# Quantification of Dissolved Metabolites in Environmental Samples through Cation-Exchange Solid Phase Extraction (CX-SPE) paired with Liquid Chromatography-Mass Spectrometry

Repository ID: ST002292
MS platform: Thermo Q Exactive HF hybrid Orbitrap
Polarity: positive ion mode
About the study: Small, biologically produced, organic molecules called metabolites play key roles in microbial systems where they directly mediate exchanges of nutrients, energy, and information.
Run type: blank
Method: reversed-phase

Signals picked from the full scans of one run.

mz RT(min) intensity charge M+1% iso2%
139.544 1.06 1.1e5 - - -
109.023 1.06 1.0e5 - - -
265.008 1.06 1.0e5 - - -
116.529 1.06 9.9e4 - - -
191.023 1.06 9.2e4 - - -
187.018 1.06 8.8e4 - - -
237.001 1.06 8.7e4 - - -
214.039 1.06 7.5e4 - - -
214.972 1.06 7.5e4 - - -
179.050 1.06 5.9e4 - - -
100.510 1.06 1.1e5 - - -
384.937 1.06 1.1e5 - - -
187.094 1.06 1.1e5 - - -
107.523 1.06 1.0e5 - - -
200.050 1.06 8.3e4 - - -
186.981 1.06 5.9e4 - - -
133.086 1.07 3.8e5 - - -
279.075 1.07 3.8e5 - - -
152.071 1.07 3.1e5 - - -
111.541 1.07 6.5e4 - - -
412.965 1.07 6.4e4 - - -
114.967 1.07 6.0e4 - - -
137.552 1.07 2.4e5 - - -
126.044 1.07 1.4e5 - - -
151.097 1.07 1.4e5 - - -
146.154 1.07 1.2e5 - - -
289.092 1.07 1.1e5 - - -
117.042 1.08 3.4e5 - - -
177.112 1.08 3.1e5 - - -
159.054 1.08 2.2e5 - - -
135.548 1.08 2.1e5 - - -
233.079 1.08 2.1e5 - - -
95.061 1.08 2.0e5 - - -
191.092 1.08 1.9e5 - - -
205.044 1.08 1.8e5 - - -
309.020 1.08 1.8e5 - - -
144.052 1.08 1.6e5 - - -
191.055 1.08 1.6e5 - - -
317.087 1.08 1.5e5 - - -
565.928 1.08 1.2e5 - - -
